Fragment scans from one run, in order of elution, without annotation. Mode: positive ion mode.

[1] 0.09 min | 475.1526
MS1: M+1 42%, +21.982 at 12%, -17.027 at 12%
m/z 457.1767 [13.3] 419.2330 [13.3] 417.3190 [13.3] 289.0834 [100.0] 244.9268 [13.3] 213.0722 [13.3] 213.0517 [73.3] 200.8571 [13.3] 157.0621 [13.3].

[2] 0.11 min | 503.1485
m/z 415.0371 [21.9] 317.0973 [21.9] 317.0672 [21.9] 281.0619 [100.0] 281.0454 [21.9] 221.0885 [21.9] 213.0579 [21.9] 147.0564 [12.5] 133.0825 [12.5] 133.0760 [12.5] 96.9189 [12.5] 89.0599 [21.9] 89.0520 [12.5] 73.0503 [12.5].

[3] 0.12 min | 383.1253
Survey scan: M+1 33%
m/z 383.1227 [60.8] 289.0858 [49.2] 213.0517 [19.2] 197.0634 [17.5] 197.0515 [15.0] 141.0742 [5.8] 121.0257 [100.0] 96.9148 [3.3] 93.0394 [5.8] 93.0339 [5.8] 89.0546 [3.3] 87.0399 [3.3] 85.1000 [3.3] 46.0678 [5.8].

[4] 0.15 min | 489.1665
m/z 471.1298 [36.4] 426.1001 [36.4] 400.9789 [63.7] 395.1166 [100.0] 395.0998 [36.4] 285.8314 [36.4] 244.9290 [36.4] 107.9675 [36.4] 80.9417 [36.4].

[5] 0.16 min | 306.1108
m/z 289.0906 [33.3] 289.0739 [33.3] 226.1337 [33.3] 225.9393 [33.3] 223.9918 [33.3] 213.0579 [66.7] 171.1320 [33.3] 170.0729 [33.3] 157.0550 [33.3] 139.1133 [33.3] 120.0476 [100.0] 89.0520 [33.3] 80.9518 [66.7] 57.0674 [66.7].

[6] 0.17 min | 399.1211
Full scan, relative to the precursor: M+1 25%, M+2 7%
m/z 399.1238 [46.7] 296.2931 [3.9] 213.0558 [100.0] 129.0638 [3.9] 111.0496 [3.9] 111.0407 [5.8] 101.0613 [3.9] 96.9203 [3.9] 71.0856 [3.9] 57.0706 [5.8].

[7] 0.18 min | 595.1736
m/z 595.1802 [100.0] 578.1219 [4.3] 577.1965 [4.3] 501.1269 [4.3] 424.8016 [4.3] 409.1124 [4.3] 409.1010 [11.8] 357.0744 [4.3] 297.0774 [4.3] 213.0558 [4.3] 121.0273 [7.5].

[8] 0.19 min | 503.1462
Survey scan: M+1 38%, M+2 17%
m/z 415.0543 [31.8] 409.1295 [31.8] 409.1067 [100.0] 326.9669 [18.2] 326.9492 [18.2] 317.0923 [31.8] 281.0454 [31.8] 269.8630 [18.2] 197.0515 [18.2] 181.9581 [18.2] 147.0649 [31.8] 133.0857 [31.8] 121.0288 [81.8] 89.0546 [50.0].

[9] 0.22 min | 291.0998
m/z 273.2531 [63.6] 243.2539 [63.6] 243.2408 [63.6] 197.0555 [63.6] 185.9874 [63.6] 181.0570 [63.6] 143.9714 [100.0] 125.0957 [63.6] 125.0832 [63.6] 121.0257 [63.6] 109.0976 [63.6] 105.0295 [63.6] 69.0647 [36.3] 60.0469 [36.3].

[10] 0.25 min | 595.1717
m/z 595.1630 [100.0] 593.3646 [17.1] 409.1096 [17.1] 409.0811 [17.1] 355.0592 [17.1].

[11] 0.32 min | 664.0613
m/z 664.0671 [100.0] 608.4139 [9.8] 608.3931 [9.8] 608.3688 [4.9] 552.3521 [4.9] 552.3290 [7.7] 551.3353 [4.9] 499.0465 [4.9] 496.2816 [4.9] 495.2616 [4.9] 277.0549 [2.8] 233.0535 [2.8] 139.9116 [2.8] 123.1186 [2.8].

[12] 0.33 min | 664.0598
m/z 664.0671 [100.0] 552.3124 [4.3] 551.3287 [4.3] 435.2276 [4.3].

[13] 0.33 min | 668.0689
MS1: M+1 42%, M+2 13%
m/z 668.0673 [100.0] 651.0804 [12.7] 622.0805 [9.0] 516.0942 [11.1] 516.0558 [60.5] 511.0562 [9.0] 511.0054 [22.7] 503.0917 [11.2] 503.0696 [23.6] 503.0381 [32.9] 502.0458 [11.2] 495.9968 [13.5] 374.9836 [12.1] 359.0049 [20.2].

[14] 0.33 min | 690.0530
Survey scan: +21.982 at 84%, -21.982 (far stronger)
m/z 525.0585 [50.0] 525.0360 [50.0] 525.0231 [100.0] 381.9629 [50.0].

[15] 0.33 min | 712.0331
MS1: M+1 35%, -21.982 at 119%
m/z 712.0480 [33.3] 712.0330 [100.0].

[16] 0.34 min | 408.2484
m/z 89.0626 [100.0].

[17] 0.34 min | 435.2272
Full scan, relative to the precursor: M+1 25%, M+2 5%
m/z 379.1776 [42.0] 379.1530 [33.8] 323.1363 [16.9] 323.0984 [100.0] 318.1065 [8.5] 267.0609 [16.9] 267.0334 [42.3] 205.1597 [8.5] 149.0895 [25.3] 142.9397 [8.5] 121.0644 [25.3] 98.9814 [16.9] 57.0685 [25.3].

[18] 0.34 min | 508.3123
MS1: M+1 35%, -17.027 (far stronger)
m/z 491.3229 [15.7] 491.2949 [47.0] 435.2452 [100.0] 435.2247 [62.3] 379.1913 [15.7] 379.1585 [62.7] 323.0807 [15.7] 149.0981 [31.3] 116.0552 [15.7].

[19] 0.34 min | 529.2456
m/z 529.2399 [100.0] 232.9591 [33.3].

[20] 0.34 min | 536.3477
m/z 503.0980 [16.9] 491.2855 [22.5] 435.2335 [16.9] 415.0514 [16.9] 415.0342 [53.4] 341.0215 [16.9] 330.0870 [11.3] 326.9746 [16.9] 281.0714 [39.1] 281.0501 [100.0] 221.0968 [11.3] 221.0885 [11.3] 147.0615 [22.5] 46.0669 [11.3].

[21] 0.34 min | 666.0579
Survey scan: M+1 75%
m/z 666.0530 [100.0] 663.9910 [4.7] 649.3068 [2.3] 514.0403 [4.7] 501.0325 [2.3] 501.0136 [2.3] 494.0053 [2.3] 375.0027 [2.3] 357.0240 [2.3] 217.0784 [2.3].

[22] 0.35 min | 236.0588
m/z 59.9859 [100.0] 57.0674 [100.0].

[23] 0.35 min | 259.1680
m/z 203.1058 [33.3] 101.0571 [33.3] 57.0685 [100.0].

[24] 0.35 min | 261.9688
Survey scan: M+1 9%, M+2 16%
m/z 116.0537 [100.0] 88.0206 [44.7] 59.9881 [22.2].

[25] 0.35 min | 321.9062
m/z 281.0596 [100.0] 265.0188 [100.0] 116.0415 [100.0] 57.0685 [100.0].

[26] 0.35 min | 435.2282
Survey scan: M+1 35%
m/z 379.1776 [47.6] 379.1476 [47.6] 323.0984 [100.0] 267.0380 [63.4] 149.0930 [47.6] 98.9870 [15.8] 57.0727 [15.8] 57.0674 [31.7].

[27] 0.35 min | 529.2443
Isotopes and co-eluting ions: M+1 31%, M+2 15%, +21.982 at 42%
m/z 529.2463 [100.0] 89.0586 [50.0].

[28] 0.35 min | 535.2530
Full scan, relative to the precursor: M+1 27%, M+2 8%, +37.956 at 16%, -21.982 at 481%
m/z 535.2601 [100.0] 329.0921 [66.7] 329.0590 [33.3].

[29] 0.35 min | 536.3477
m/z 503.1358 [26.9] 503.1138 [40.4] 491.2824 [26.9] 435.2481 [26.9] 435.2276 [26.9] 415.0314 [26.9] 326.9644 [13.5] 297.0701 [13.5] 281.0431 [100.0] 281.0242 [13.5] 221.0927 [13.5] 147.0598 [26.9] 73.0419 [13.5] 46.0650 [13.5].

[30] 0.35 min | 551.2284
m/z 345.0686 [100.0] 345.0451 [100.0].

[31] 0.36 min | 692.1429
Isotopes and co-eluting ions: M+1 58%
m/z 692.1874 [50.0] 692.1320 [100.0].

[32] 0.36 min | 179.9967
m/z 116.0552 [18.3] 88.0193 [100.0] 59.9903 [87.4] 45.0331 [3.7].

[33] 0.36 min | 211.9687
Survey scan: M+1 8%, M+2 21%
m/z 148.0242 [50.0] 116.0567 [75.0] 89.0546 [25.0] 88.0193 [100.0] 69.0717 [25.0] 59.9892 [75.0] 45.0360 [50.0].

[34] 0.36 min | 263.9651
m/z 207.0338 [33.3] 118.0483 [33.3] 116.0506 [100.0] 88.0193 [66.7].

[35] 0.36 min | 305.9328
m/z 225.9689 [66.7] 116.0521 [100.0] 109.9182 [33.3] 59.9881 [66.7].

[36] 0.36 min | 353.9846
m/z 274.0830 [100.0] 261.0101 [50.0] 200.9905 [50.0] 116.0582 [50.0] 88.0154 [50.0].

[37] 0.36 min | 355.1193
m/z 273.1161 [16.0] 273.1045 [16.0] 273.0859 [31.9] 271.0717 [16.0] 266.9875 [31.9] 261.0192 [100.0] 197.0456 [16.0] 181.0910 [16.0] 181.0551 [16.0] 142.9329 [16.0].

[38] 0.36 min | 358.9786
m/z 341.1071 [33.3] 341.0033 [33.3] 211.9640 [33.3] 188.0378 [33.3] 116.0567 [33.3] 116.0461 [100.0] 88.0219 [66.7] 57.0653 [33.3].

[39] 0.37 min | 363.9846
m/z 116.0476 [100.0].

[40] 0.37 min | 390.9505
m/z 373.2712 [20.0] 149.0209 [100.0] 116.0476 [40.0] 71.0856 [20.0].

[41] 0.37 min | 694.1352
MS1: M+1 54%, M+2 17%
m/z 694.1409 [100.0] 691.9989 [1.6] 691.9694 [3.2] 606.1630 [1.6] 578.1760 [1.6] 578.1354 [1.6] 484.1912 [1.6] 419.0662 [1.6] 383.1750 [1.6].

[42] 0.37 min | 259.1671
m/z 259.1631 [100.0] 203.1098 [50.0] 91.0481 [50.0] 57.0695 [50.0].

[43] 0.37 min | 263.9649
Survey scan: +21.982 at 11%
m/z 118.0437 [100.0] 116.0521 [50.0] 88.0219 [50.0].

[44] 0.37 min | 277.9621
m/z 155.0731 [100.0] 146.0035 [100.0] 116.0446 [100.0] 89.0559 [100.0] 88.0272 [100.0] 88.0154 [100.0].

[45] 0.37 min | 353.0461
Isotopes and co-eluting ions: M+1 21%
m/z 353.0471 [8.3] 312.1099 [4.2] 273.0929 [100.0] 272.2274 [4.2] 271.0670 [4.2] 255.0892 [4.2] 142.9380 [4.2] 123.1123 [4.2] 59.9892 [4.2].

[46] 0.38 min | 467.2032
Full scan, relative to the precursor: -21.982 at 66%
m/z 355.0672 [100.0] 337.0782 [20.0] 311.1028 [80.0] 311.0755 [60.0] 242.9581 [40.0] 242.9428 [40.0] 198.9616 [60.0].

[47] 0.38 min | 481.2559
m/z 481.2489 [100.0] 463.2268 [66.7] 407.1678 [33.3].

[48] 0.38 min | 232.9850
m/z 224.1159 [7.9] 224.1033 [7.9] 223.9540 [7.9] 223.0989 [7.9] 188.0474 [7.9] 162.0944 [75.8] 161.0834 [100.0] 160.0755 [7.9] 147.0683 [15.7] 147.0547 [7.9] 134.0927 [15.7] 133.0841 [7.9] 93.0610 [7.9] 91.0562 [7.9].

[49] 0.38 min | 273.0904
m/z 232.1812 [100.0] 228.0565 [50.0].

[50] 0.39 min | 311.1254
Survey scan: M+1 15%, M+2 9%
m/z 276.2766 [50.0] 142.9380 [100.0] 110.1024 [50.0] 95.0809 [50.0] 93.0719 [50.0] 83.0847 [50.0] 55.0537 [50.0].

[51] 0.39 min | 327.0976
m/z 251.0520 [16.3] 233.0428 [10.9] 233.0256 [10.9] 229.0932 [5.4] 228.0968 [10.9] 228.0777 [5.4] 215.0253 [21.8] 175.0104 [5.4] 174.9955 [5.4] 153.0585 [5.4] 152.0640 [5.4] 121.1061 [5.4] 98.9828 [100.0] 77.0404 [10.9].

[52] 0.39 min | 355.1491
m/z 274.0993 [10.2] 273.0975 [26.8] 261.0215 [100.0] 255.0802 [7.7] 197.0594 [7.7] 181.0570 [5.1] 180.0638 [5.1] 180.0525 [5.1] 169.0629 [5.1] 153.0012 [7.7] 152.0623 [5.1] 142.9397 [5.1] 141.0642 [5.1] 109.0257 [5.1].

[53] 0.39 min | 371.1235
m/z 261.0305 [25.0] 261.0146 [25.0] 166.0869 [25.0] 133.0873 [25.0] 129.0574 [100.0] 122.0621 [25.0] 111.0437 [75.0] 101.0599 [25.0] 73.0503 [50.0] 73.0419 [50.0] 71.0785 [25.0] 45.0331 [25.0].

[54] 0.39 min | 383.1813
m/z 142.9363 [100.0] 107.0743 [100.0] 45.0341 [50.0].

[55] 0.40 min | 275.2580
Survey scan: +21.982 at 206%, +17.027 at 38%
m/z 71.0903 [100.0].

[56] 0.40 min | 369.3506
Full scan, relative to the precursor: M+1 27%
m/z 369.3558 [100.0] 175.1573 [66.7] 175.1424 [100.0] 161.1387 [100.0] 147.1161 [100.0] 119.0826 [66.7] 109.1079 [33.3] 109.0947 [33.3] 107.0903 [66.7] 97.1030 [66.7] 95.0781 [33.3] 81.0745 [33.3] 81.0707 [66.7] 67.0523 [33.3].

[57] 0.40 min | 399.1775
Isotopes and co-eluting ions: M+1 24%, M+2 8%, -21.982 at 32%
m/z 399.1715 [100.0] 319.2152 [12.6] 273.0905 [6.3] 213.0476 [6.3] 142.9397 [18.8] 111.0407 [6.3] 89.0573 [6.3] 71.0809 [6.3] 62.9816 [6.3] 57.0674 [6.3].

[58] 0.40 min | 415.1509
m/z 415.1516 [4.9] 119.0842 [100.0] 91.0549 [4.9].

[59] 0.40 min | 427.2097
m/z 363.1891 [50.0] 363.1677 [50.0] 363.1463 [50.0] 307.1104 [100.0] 251.0409 [50.0].

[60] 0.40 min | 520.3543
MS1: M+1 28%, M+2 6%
m/z 520.3551 [12.1] 497.2839 [12.1] 497.2557 [12.1] 475.3116 [24.2] 475.2870 [12.1] 475.2595 [12.1] 419.2647 [12.1] 419.2273 [60.5] 363.1597 [48.4] 363.1517 [48.4] 307.0981 [24.2] 133.0873 [36.3] 46.0659 [100.0].

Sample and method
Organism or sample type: Homo sapiens
MS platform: ABI Sciex 6600 TripleTOF
Run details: material: Cultured cells; strain: PLC/PRF/5 (PLC) hepatocellular carcinoma cell line; genotype: wild type; chromatography: HILIC; ACQUITY UPLC BEH Amide (100 x 2.1mm,1.7um)
Study: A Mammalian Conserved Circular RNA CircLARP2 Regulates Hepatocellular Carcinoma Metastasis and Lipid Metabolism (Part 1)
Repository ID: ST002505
